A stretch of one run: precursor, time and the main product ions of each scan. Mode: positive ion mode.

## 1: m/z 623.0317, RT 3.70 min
1) 269.9204=4
2) 289.9299=5
3) 331.9420=12
4) 333.9384=4
5) 351.9501=8
6) 353.9453=4
7) 393.9627=19
8) 413.9704=15
9) 415.9660=14
10) 455.9814=19
11) 457.9789=6
12) 475.9891=22
13) 477.9850=37
14) 478.9825=4
15) 540.0037=94
16) 541.0070=11
17) 558.0153=30
18) 623.0323=100

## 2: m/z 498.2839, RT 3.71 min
1) 107.9779=5
2) 125.9925=100
3) 159.0922=10
4) 173.1069=5
5) 237.1452=5
6) 319.2295=8
7) 337.2411=27
8) 338.2421=5
9) 355.2531=20
10) 356.2567=5
11) 462.2652=6
12) 480.2737=8

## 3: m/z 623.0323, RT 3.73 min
1) 289.9293=7
2) 290.9139=5
3) 329.9482=5
4) 331.9432=13
5) 351.9496=10
6) 373.9572=5
7) 393.9629=25
8) 395.9582=6
9) 413.9702=16
10) 415.9659=15
11) 455.9832=20
12) 457.9778=6
13) 475.9895=21
14) 477.9851=41
15) 540.0038=100
16) 541.0056=13
17) 558.0146=33
18) 623.0318=99

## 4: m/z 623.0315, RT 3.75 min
1) 125.9618=5
2) 289.9297=6
3) 291.9243=5
4) 331.9420=12
5) 351.9503=7
6) 353.9466=4
7) 393.9627=21
8) 413.9698=15
9) 415.9652=13
10) 455.9810=18
11) 457.9785=6
12) 475.9896=22
13) 477.9845=38
14) 478.9818=4
15) 540.0042=90
16) 541.0056=10
17) 558.0145=30
18) 623.0319=100

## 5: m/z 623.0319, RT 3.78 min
1) 287.9343=4
2) 289.9293=7
3) 290.9132=5
4) 331.9433=11
5) 351.9489=8
6) 353.9464=5
7) 373.9544=4
8) 393.9622=19
9) 413.9709=14
10) 415.9660=12
11) 455.9821=16
12) 457.9769=5
13) 475.9893=20
14) 477.9853=36
15) 540.0041=89
16) 541.0065=10
17) 558.0148=28
18) 623.0316=100

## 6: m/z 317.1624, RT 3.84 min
1) 129.0407=9
2) 143.0584=13
3) 145.0381=12
4) 145.0747=8
5) 147.0532=9
6) 157.0393=14
7) 171.0563=36
8) 183.0936=5
9) 189.0690=100
10) 190.0723=10
11) 195.0961=10
12) 201.0698=12
13) 209.1128=9
14) 215.0873=12
15) 227.1254=10
16) 251.1644=8
17) 269.1747=11
18) 317.1630=12

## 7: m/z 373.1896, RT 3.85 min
1) 95.0513=7
2) 159.0911=4
3) 161.1073=6
4) 171.0926=5
5) 175.1235=6
6) 181.1001=5
7) 187.0866=6
8) 229.9053=4
9) 355.1742=10
10) 357.1968=31
11) 371.1724=15
12) 371.2176=4
13) 373.1913=100

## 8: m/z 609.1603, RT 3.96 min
1) 119.0198=4
2) 147.0173=56
3) 148.0196=7
4) 177.0327=7
5) 277.1651=5
6) 301.0582=100
7) 302.0613=15
8) 313.1666=6

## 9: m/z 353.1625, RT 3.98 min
1) 105.0369=11
2) 119.0540=9
3) 133.0714=8
4) 135.0899=9
5) 145.0760=11
6) 159.0907=17
7) 173.1060=11
8) 197.1138=7
9) 199.1282=7
10) 241.1746=9
11) 251.1637=8
12) 259.1937=8
13) 269.1720=10
14) 287.1851=14
15) 317.1966=7
16) 337.1661=7
17) 351.2060=9
18) 353.1624=100

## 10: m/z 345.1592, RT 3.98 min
1) 143.0574=6
2) 145.0377=9
3) 155.0600=11
4) 157.0755=15
5) 177.0312=16
6) 177.0675=5
7) 185.0728=4
8) 197.0756=4
9) 203.0857=5
10) 217.0666=100
11) 218.0697=11
12) 229.0678=17
13) 235.1288=7
14) 243.0841=20
15) 253.1422=14
16) 283.1563=6
17) 299.1500=8
18) 345.1589=7

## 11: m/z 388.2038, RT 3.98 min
1) 131.0573=30
2) 132.0615=4
3) 133.0730=24
4) 157.0746=5
5) 239.1620=15
6) 240.1653=5
7) 285.1708=100
8) 286.1731=17

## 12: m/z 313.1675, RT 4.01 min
1) 105.0371=4
2) 131.0561=13
3) 145.0375=7
4) 146.0437=5
5) 147.0892=6
6) 155.0587=4
7) 159.0555=100
8) 160.0581=12
9) 161.0705=5
10) 169.0785=4
11) 183.0943=6
12) 185.0739=14
13) 211.0904=8
14) 237.1115=5
15) 252.1345=11
16) 267.1599=5
17) 269.1717=7
18) 313.1668=29

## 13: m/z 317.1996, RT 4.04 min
1) 145.0374=4
2) 157.0398=8
3) 171.0571=9
4) 187.0533=100
5) 188.0566=10
6) 199.0544=17
7) 213.0710=22
8) 315.1470=5

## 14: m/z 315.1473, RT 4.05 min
1) 145.0382=4
2) 157.0387=9
3) 159.0546=5
4) 171.0563=11
5) 187.0532=100
6) 188.0563=10
7) 199.0545=15
8) 213.0710=20
9) 269.1386=5
10) 315.1457=5

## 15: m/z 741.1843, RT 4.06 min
1) 119.0195=4
2) 147.0175=100
3) 148.0210=11
4) 165.0294=5
5) 287.0411=27
6) 288.0451=5

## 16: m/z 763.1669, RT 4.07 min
1) 147.0185=14
2) 147.0926=2
3) 148.9952=4
4) 209.0954=2
5) 239.0495=6
6) 285.0602=2
7) 308.0196=3
8) 309.0280=4
9) 313.0539=14
10) 353.1371=2
11) 477.1111=34
12) 478.1135=7
13) 479.1145=3
14) 497.2174=2
15) 615.0856=2
16) 760.4247=3
17) 761.3964=3
18) 763.1650=100

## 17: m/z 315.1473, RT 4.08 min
1) 145.0382=6
2) 157.0389=9
3) 159.0547=4
4) 171.0568=10
5) 187.0531=100
6) 188.0575=11
7) 199.0542=17
8) 213.0717=30
9) 214.0731=4
10) 227.1245=5
11) 269.1379=6
12) 315.1470=6

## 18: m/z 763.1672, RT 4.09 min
1) 147.0177=13
2) 239.0495=9
3) 287.0446=5
4) 308.0158=8
5) 309.0291=6
6) 313.0555=20
7) 329.1259=4
8) 335.1741=4
9) 375.2076=5
10) 387.2073=4
11) 413.2281=5
12) 429.2693=4
13) 459.1005=6
14) 477.1107=36
15) 478.1233=8
16) 759.4203=4
17) 761.3976=9
18) 763.1654=100

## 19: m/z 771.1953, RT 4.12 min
1) 145.0018=22
2) 147.0173=38
3) 148.0190=5
4) 177.0313=100
5) 178.0351=14
6) 287.0414=23
7) 288.0446=5

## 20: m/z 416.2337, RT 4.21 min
1) 95.0514=5
2) 107.0536=5
3) 109.0692=8
4) 119.0543=5
5) 133.0723=6
6) 135.0847=4
7) 173.1098=5
8) 231.1579=4
9) 245.1362=6
10) 341.1987=4
11) 372.2436=7
12) 374.1972=4
13) 397.2236=4
14) 414.2223=5
15) 416.2343=100

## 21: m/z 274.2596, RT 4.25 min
1) 70.0268=4
2) 71.0478=1
3) 88.0411=9
4) 102.0596=7
5) 106.0546=7
6) 107.0563=1
7) 119.0527=1
8) 121.0709=1
9) 147.0897=1
10) 159.0933=1
11) 212.2158=2
12) 230.2278=2
13) 231.2328=1
14) 256.2481=15
15) 257.2499=3
16) 274.2592=100

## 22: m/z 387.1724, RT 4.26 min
1) 93.0358=7
2) 105.0374=100
3) 106.0413=21
4) 119.0188=6
5) 121.0336=9
6) 131.0550=6
7) 133.0750=6
8) 151.0493=55
9) 152.0586=7
10) 177.0684=12
11) 289.1118=7
12) 297.1120=5
13) 371.2106=6
14) 387.1680=7

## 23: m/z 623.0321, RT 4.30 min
1) 269.9230=5
2) 287.9340=4
3) 289.9302=7
4) 331.9420=12
5) 333.9388=4
6) 351.9506=6
7) 393.9625=19
8) 395.9608=4
9) 413.9709=11
10) 415.9661=12
11) 455.9828=18
12) 457.9781=5
13) 475.9886=18
14) 477.9853=32
15) 540.0037=88
16) 541.0062=11
17) 558.0142=28
18) 623.0322=100

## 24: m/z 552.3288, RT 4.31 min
1) 93.0348=7
2) 104.0753=24
3) 165.0695=5
4) 184.0509=100
5) 185.0546=6
6) 256.0789=10
7) 281.0875=5
8) 299.0460=4
9) 299.1039=8
10) 312.1103=9
11) 315.1454=6
12) 406.1931=6
13) 424.2046=30
14) 425.2057=6
15) 500.3080=5
16) 518.3286=9
17) 534.3167=7
18) 549.2900=4

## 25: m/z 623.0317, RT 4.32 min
1) 125.9613=5
2) 289.9297=7
3) 290.9154=5
4) 331.9435=12
5) 351.9498=9
6) 353.9460=5
7) 393.9637=20
8) 413.9701=16
9) 415.9648=12
10) 455.9832=19
11) 457.9784=7
12) 475.9894=22
13) 477.9854=37
14) 478.9880=5
15) 540.0038=94
16) 541.0082=10
17) 558.0148=34
18) 623.0318=100

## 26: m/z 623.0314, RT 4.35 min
1) 269.9214=4
2) 287.9344=5
3) 289.9294=7
4) 331.9432=13
5) 351.9497=9
6) 353.9457=5
7) 393.9630=23
8) 395.9599=5
9) 413.9713=12
10) 415.9660=13
11) 455.9818=19
12) 457.9782=6
13) 475.9893=20
14) 477.9852=37
15) 540.0036=96
16) 541.0057=9
17) 558.0151=33
18) 623.0321=100

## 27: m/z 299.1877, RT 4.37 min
1) 119.0550=6
2) 130.0482=5
3) 131.0571=17
4) 145.0742=100
5) 146.0782=11
6) 147.0892=6
7) 157.0753=5
8) 169.0769=6
9) 171.0932=4
10) 197.1109=8
11) 284.1619=6
12) 299.1874=33

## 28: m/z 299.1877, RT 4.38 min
1) 105.0376=4
2) 117.0393=4
3) 119.0551=8
4) 130.0486=5
5) 131.0568=17
6) 143.0582=4
7) 145.0744=100
8) 146.0783=9
9) 147.0909=7
10) 169.0763=6
11) 171.0929=6
12) 183.0949=4
13) 197.1113=9
14) 284.1628=6
15) 299.1875=29

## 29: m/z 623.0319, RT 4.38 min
1) 289.9312=6
2) 290.9133=3
3) 331.9435=9
4) 351.9500=7
5) 373.9574=4
6) 393.9633=20
7) 395.9621=4
8) 413.9707=11
9) 415.9657=12
10) 455.9821=17
11) 457.9785=5
12) 475.9905=17
13) 477.9853=36
14) 540.0040=83
15) 541.0067=10
16) 558.0150=25
17) 559.0181=4
18) 623.0315=100

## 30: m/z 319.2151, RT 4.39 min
1) 107.0536=37
2) 109.0694=44
3) 111.0119=34
4) 119.0547=31
5) 121.0718=27
6) 123.0881=48
7) 131.0573=58
8) 133.0722=27
9) 135.0887=37
10) 147.0905=25
11) 149.0700=42
12) 171.0945=49
13) 183.0934=34
14) 189.1056=34
15) 197.1121=33
16) 223.1290=28
17) 238.1543=100
18) 253.1783=94

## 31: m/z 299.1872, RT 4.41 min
1) 105.0378=4
2) 119.0552=10
3) 130.0490=6
4) 131.0571=19
5) 143.0576=5
6) 145.0743=100
7) 146.0778=9
8) 147.0897=7
9) 157.0760=5
10) 169.0773=8
11) 171.0927=6
12) 197.1109=8
13) 284.1625=6
14) 299.1866=26

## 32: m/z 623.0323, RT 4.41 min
1) 269.9218=4
2) 289.9292=5
3) 290.9155=3
4) 331.9429=8
5) 351.9493=7
6) 373.9556=3
7) 393.9628=19
8) 413.9713=11
9) 415.9651=10
10) 455.9817=16
11) 457.9770=5
12) 475.9894=17
13) 477.9846=33
14) 478.9846=4
15) 540.0035=84
16) 541.0074=9
17) 558.0145=27
18) 623.0315=100

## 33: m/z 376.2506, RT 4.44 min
1) 125.0419=3
2) 126.0253=2
3) 208.1232=3
4) 209.1089=23
5) 210.1078=3
6) 218.1085=8
7) 219.0959=3
8) 275.1607=15
9) 276.1636=2
10) 292.1889=31
11) 293.1731=15
12) 294.1721=3
13) 302.1740=38
14) 303.1762=8
15) 343.2174=2
16) 358.2353=4
17) 376.2516=100

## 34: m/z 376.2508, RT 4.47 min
1) 125.0413=2
2) 126.0263=3
3) 192.0794=2
4) 208.1232=6
5) 209.1079=19
6) 218.1077=8
7) 219.0947=2
8) 274.1776=2
9) 275.1618=13
10) 276.1638=2
11) 292.1883=31
12) 293.1729=15
13) 294.1747=3
14) 302.1732=37
15) 303.1803=4
16) 358.2437=4
17) 359.2386=2
18) 376.2501=100

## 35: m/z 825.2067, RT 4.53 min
1) 119.0188=14
2) 147.0175=100
3) 148.0205=11
4) 184.0531=6
5) 437.1887=8
6) 823.4732=5

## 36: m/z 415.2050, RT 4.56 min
1) 91.0205=4
2) 107.0533=9
3) 119.0550=100
4) 120.0585=11
5) 133.0359=5
6) 135.0526=13

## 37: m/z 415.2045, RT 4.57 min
1) 107.0529=10
2) 119.0550=100
3) 120.0584=14
4) 135.0522=12

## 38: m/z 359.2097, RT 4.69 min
1) 120.9986=8
2) 215.1606=4
3) 301.0596=16
4) 315.0728=9
5) 326.0697=8
6) 329.0544=100
7) 330.0581=18
8) 343.0711=5
9) 344.0801=16
10) 345.0810=5
11) 357.1935=5
12) 357.2682=5

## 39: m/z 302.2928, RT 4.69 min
1) 88.0436=5
2) 95.0508=4
3) 102.0572=4
4) 106.0535=7
5) 107.0547=4
6) 121.0713=4
7) 133.0706=8
8) 143.0584=7
9) 147.0902=8
10) 159.0908=8
11) 161.1065=6
12) 173.1079=5
13) 183.0987=5
14) 185.1087=4
15) 189.1062=4
16) 255.1926=6
17) 284.2805=20
18) 302.2923=100

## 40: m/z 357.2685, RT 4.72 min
1) 81.0319=4
2) 120.9983=4
3) 121.0700=5
4) 133.0731=4
5) 135.0880=5
6) 175.1273=4
7) 301.0574=14
8) 315.0756=5
9) 326.0679=5
10) 329.0547=100
11) 330.0580=11
12) 343.0695=7
13) 344.0772=12
14) 357.2654=4

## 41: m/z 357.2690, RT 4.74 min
1) 301.0566=17
2) 315.0764=4
3) 326.0638=11
4) 329.0542=100
5) 330.0596=14
6) 343.0698=6
7) 344.0778=15
8) 345.0810=5

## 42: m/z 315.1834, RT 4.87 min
1) 131.0564=5
2) 145.0373=8
3) 147.0538=7
4) 157.0392=6
5) 171.0570=14
6) 173.0714=4
7) 187.0900=100
8) 188.0926=12
9) 199.0915=17
10) 209.1123=5
11) 213.1073=15
12) 227.1238=8
13) 269.1757=4
14) 315.1830=13

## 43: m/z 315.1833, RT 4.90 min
1) 129.0399=5
2) 131.0565=5
3) 145.0384=9
4) 147.0532=12
5) 157.0390=6
6) 171.0564=15
7) 173.0710=4
8) 187.0896=100
9) 188.0931=10
10) 199.0909=18
11) 209.1134=6
12) 213.1078=17
13) 227.1241=6
14) 315.1842=12

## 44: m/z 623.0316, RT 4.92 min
1) 289.9294=5
2) 290.9132=5
3) 331.9432=13
4) 351.9497=8
5) 353.9464=5
6) 393.9637=20
7) 413.9689=12
8) 415.9654=14
9) 455.9829=19
10) 457.9783=7
11) 475.9891=21
12) 477.9852=34
13) 478.9875=4
14) 540.0037=89
15) 541.0063=9
16) 558.0155=30
17) 559.0170=4
18) 623.0322=100

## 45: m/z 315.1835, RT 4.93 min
1) 117.0392=6
2) 131.0568=6
3) 145.0383=8
4) 147.0538=10
5) 157.0394=6
6) 171.0568=17
7) 171.0939=5
8) 173.0720=4
9) 187.0895=100
10) 188.0922=13
11) 199.0910=15
12) 209.1132=5
13) 213.1077=16
14) 227.1253=6
15) 269.1768=5
16) 315.1830=9

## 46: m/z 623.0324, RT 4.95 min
1) 289.9297=7
2) 331.9440=11
3) 333.9398=5
4) 351.9494=9
5) 353.9465=5
6) 373.9556=5
7) 393.9635=21
8) 413.9695=14
9) 415.9657=12
10) 455.9824=20
11) 457.9780=6
12) 475.9895=23
13) 477.9845=33
14) 478.9852=5
15) 540.0039=96
16) 541.0057=11
17) 558.0150=28
18) 623.0322=100

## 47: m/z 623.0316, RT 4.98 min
1) 269.9209=5
2) 289.9296=7
3) 291.9254=4
4) 331.9428=13
5) 351.9504=7
6) 373.9556=4
7) 393.9630=22
8) 413.9695=13
9) 415.9654=12
10) 455.9835=16
11) 457.9789=5
12) 475.9889=20
13) 477.9850=36
14) 478.9844=4
15) 540.0037=89
16) 541.0080=10
17) 558.0151=30
18) 623.0317=100

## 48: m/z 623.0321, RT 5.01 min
1) 289.9307=6
2) 290.9157=5
3) 291.9258=5
4) 331.9420=11
5) 351.9511=9
6) 353.9472=5
7) 393.9635=20
8) 413.9690=13
9) 415.9662=12
10) 455.9832=18
11) 457.9790=6
12) 475.9888=21
13) 477.9859=37
14) 478.9840=4
15) 540.0035=91
16) 541.0079=10
17) 558.0146=33
18) 623.0321=100

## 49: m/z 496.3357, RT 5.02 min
1) 86.0615=9
2) 104.0742=21
3) 109.0688=5
4) 124.9706=8
5) 184.0508=100
6) 185.0513=5
7) 313.2648=6
8) 496.3354=12

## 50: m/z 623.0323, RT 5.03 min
1) 269.9217=5
2) 289.9283=6
3) 331.9421=11
4) 333.9374=5
5) 351.9511=9
6) 353.9475=4
7) 373.9541=4
8) 393.9622=20
9) 413.9705=14
10) 415.9655=13
11) 455.9818=18
12) 457.9766=7
13) 475.9884=20
14) 477.9843=34
15) 540.0043=85
16) 541.0063=10
17) 558.0136=30
18) 623.0316=100

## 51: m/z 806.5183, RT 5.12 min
1) 127.0468=1
2) 135.0535=1
3) 159.0886=1
4) 167.0797=1
5) 207.0779=1
6) 247.1158=1
7) 303.1001=1
8) 317.2003=1
9) 335.2101=1
10) 337.2008=1
11) 479.2748=1
12) 778.5233=1
13) 804.5625=1
14) 806.5187=100

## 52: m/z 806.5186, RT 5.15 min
1) 121.0716=1
2) 184.0498=1
3) 189.1066=1
4) 235.1152=1
5) 317.1976=1
6) 335.2147=1
7) 339.1811=1
8) 416.7231=1
9) 495.3035=1
10) 778.5319=2
11) 806.5195=100

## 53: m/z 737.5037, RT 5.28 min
1) 151.0846=2
2) 309.1778=2
3) 343.2134=2
4) 427.2439=2
5) 437.1903=2
6) 735.4155=4
7) 735.4833=3
8) 737.5047=100

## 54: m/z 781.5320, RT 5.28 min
1) 135.0546=2
2) 184.0522=2
3) 187.1255=2
4) 231.1180=2
5) 317.1604=2
6) 465.2906=2
7) 481.2914=2
8) 497.2863=2
9) 779.4079=2
10) 779.4609=4
11) 779.5636=2
12) 781.5314=100

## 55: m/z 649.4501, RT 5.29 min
1) 125.0655=1
2) 147.0880=2
3) 184.0515=6
4) 207.1556=1
5) 255.2015=2
6) 299.1848=1
7) 334.1965=1
8) 413.2292=2
9) 633.4118=1
10) 646.4328=1
11) 646.4795=1
12) 647.3847=2
13) 649.4501=100

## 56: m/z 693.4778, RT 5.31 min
1) 175.0927=1
2) 184.0514=3
3) 207.1523=2
4) 357.1908=2
5) 691.4175=6
6) 693.4772=100

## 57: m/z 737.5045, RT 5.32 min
1) 155.0820=2
2) 156.0670=2
3) 184.0479=2
4) 347.1735=2
5) 439.1796=2
6) 735.4114=3
7) 735.4647=4
8) 737.5052=100

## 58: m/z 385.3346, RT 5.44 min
1) 69.0320=8
2) 81.0334=8
3) 95.0519=11
4) 97.0311=8
5) 97.0681=7
6) 109.0693=16
7) 123.0876=10
8) 135.0891=7
9) 149.1048=11
10) 268.2853=100
11) 269.2871=9
12) 282.2988=10
13) 292.2874=28
14) 293.2830=9
15) 310.2979=62
16) 311.2966=28
17) 312.2961=8
18) 385.3335=25

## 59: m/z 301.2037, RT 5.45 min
1) 91.0184=12
2) 95.0518=8
3) 117.0403=26
4) 121.0711=7
5) 129.0395=10
6) 131.0573=58
7) 133.0726=100
8) 134.0722=10
9) 145.0744=12
10) 147.0901=8
11) 159.0906=27
12) 160.0952=7
13) 169.0761=7
14) 173.1091=43
15) 174.1095=9
16) 185.1113=23
17) 199.1321=10
18) 213.1441=8

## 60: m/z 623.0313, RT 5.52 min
1) 269.9228=4
2) 289.9294=7
3) 291.9248=5
4) 331.9428=12
5) 351.9508=8
6) 353.9466=5
7) 373.9554=5
8) 393.9632=21
9) 413.9703=13
10) 415.9651=13
11) 455.9818=18
12) 457.9787=6
13) 475.9905=20
14) 477.9852=37
15) 540.0033=95
16) 541.0067=9
17) 558.0143=31
18) 623.0316=100

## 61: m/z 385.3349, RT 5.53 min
1) 81.0340=9
2) 95.0533=7
3) 96.0487=6
4) 97.0312=11
5) 97.0674=18
6) 100.0428=6
7) 103.0177=15
8) 107.0521=8
9) 109.0691=9
10) 111.0857=9
11) 149.1078=9
12) 268.2848=100
13) 269.2874=20
14) 292.2874=29
15) 293.2823=12
16) 310.2980=63
17) 311.2981=31
18) 385.3335=29

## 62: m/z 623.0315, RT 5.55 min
1) 269.9206=4
2) 289.9292=5
3) 291.9255=4
4) 331.9428=10
5) 351.9499=7
6) 353.9454=4
7) 393.9631=18
8) 395.9572=4
9) 413.9695=12
10) 415.9660=11
11) 455.9833=17
12) 457.9774=5
13) 475.9896=20
14) 477.9850=35
15) 540.0035=88
16) 541.0068=8
17) 558.0153=27
18) 623.0320=100

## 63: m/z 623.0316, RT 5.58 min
1) 269.9218=4
2) 289.9286=7
3) 291.9246=4
4) 331.9431=12
5) 351.9504=8
6) 353.9458=5
7) 393.9626=22
8) 395.9591=5
9) 413.9695=14
10) 415.9647=13
11) 455.9818=16
12) 457.9771=6
13) 475.9886=20
14) 477.9854=36
15) 540.0035=88
16) 541.0048=11
17) 558.0160=27
18) 623.0312=100

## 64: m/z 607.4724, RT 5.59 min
1) 119.0551=10
2) 125.0654=8
3) 133.0729=9
4) 147.0882=10
5) 159.0932=8
6) 175.1253=7
7) 177.1399=16
8) 189.1408=16
9) 190.1455=7
10) 203.1613=9
11) 207.1539=100
12) 208.1566=16
13) 211.1287=11
14) 467.3650=9
15) 549.2561=13
16) 591.2554=16
17) 593.2323=7
18) 605.4301=16

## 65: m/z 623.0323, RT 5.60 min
1) 207.1543=7
2) 289.9296=6
3) 290.9140=5
4) 291.9258=5
5) 331.9427=12
6) 351.9503=10
7) 393.9628=22
8) 413.9693=13
9) 415.9652=12
10) 455.9827=20
11) 457.9786=6
12) 475.9893=20
13) 477.9851=37
14) 540.0035=91
15) 541.0054=10
16) 558.0144=29
17) 605.2418=5
18) 623.0315=100

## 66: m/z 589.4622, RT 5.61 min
1) 121.0706=9
2) 147.0906=6
3) 161.1105=8
4) 173.1074=7
5) 177.1407=11
6) 185.1106=5
7) 187.1282=5
8) 189.1421=22
9) 190.1471=8
10) 199.1302=6
11) 207.1540=100
12) 208.1574=14
13) 215.1633=5
14) 339.2525=9
15) 558.0056=8
16) 571.4536=14
17) 572.4593=10
18) 589.4594=11

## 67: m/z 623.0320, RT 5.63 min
1) 207.1541=6
2) 287.9341=5
3) 289.9301=7
4) 331.9431=13
5) 351.9499=8
6) 393.9636=22
7) 395.9591=4
8) 413.9702=16
9) 415.9669=15
10) 455.9826=19
11) 457.9778=5
12) 475.9882=20
13) 477.9845=35
14) 478.9846=4
15) 540.0043=95
16) 541.0076=12
17) 558.0142=28
18) 623.0323=100

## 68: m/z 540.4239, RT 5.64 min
1) 102.0566=10
2) 123.0863=18
3) 283.2491=42
4) 284.2523=8
5) 340.3097=100
6) 341.3157=20
7) 342.3202=5
8) 366.3359=5
9) 540.4238=23

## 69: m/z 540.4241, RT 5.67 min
1) 95.0528=5
2) 102.0582=14
3) 123.0880=5
4) 175.1245=5
5) 256.2488=4
6) 283.2502=41
7) 284.2507=10
8) 340.3109=100
9) 341.3127=18
10) 342.3198=11
11) 366.3343=5
12) 497.2744=10
13) 537.3121=4
14) 540.4278=21

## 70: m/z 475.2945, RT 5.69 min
1) 107.0534=5
2) 137.0327=8
3) 147.0894=7
4) 176.0528=4
5) 251.0300=100
6) 252.0338=18
7) 307.0973=76
8) 308.1014=16
9) 363.1613=65
10) 364.1672=16
11) 365.1647=6
12) 419.2239=6

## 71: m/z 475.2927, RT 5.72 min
1) 121.0710=6
2) 137.0302=6
3) 137.1008=6
4) 159.0910=6
5) 161.0709=7
6) 177.0476=6
7) 184.0478=5
8) 251.0310=100
9) 252.0356=14
10) 307.0986=88
11) 308.0988=20
12) 363.1616=96
13) 364.1639=21
14) 385.3344=7
15) 413.3372=6
16) 472.3330=5
17) 473.2903=6

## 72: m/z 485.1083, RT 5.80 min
1) 423.3216=10
2) 437.2560=21
3) 451.2739=12
4) 469.3288=38
5) 482.3376=10
6) 483.3116=11
7) 485.1081=100

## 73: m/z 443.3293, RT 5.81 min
1) 81.0330=5
2) 95.0508=11
3) 97.0685=3
4) 133.0727=10
5) 135.0533=4
6) 145.0744=6
7) 147.0925=4
8) 149.1075=4
9) 173.1102=3
10) 201.1429=4
11) 213.1087=5
12) 231.1228=6
13) 241.1353=3
14) 409.3413=4
15) 426.3381=4
16) 440.3813=11
17) 441.3265=5
18) 443.3276=100

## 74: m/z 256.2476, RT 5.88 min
1) 93.0357=7
2) 102.0579=5
3) 105.0391=5
4) 116.0747=8
5) 256.2479=100

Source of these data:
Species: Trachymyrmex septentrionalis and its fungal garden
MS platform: impact HD
Run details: latitude and longitude as deposited: 39.78 N, 74.63 W; extract: dichloromethane:methanol 2:1; material: fungus garden
Project: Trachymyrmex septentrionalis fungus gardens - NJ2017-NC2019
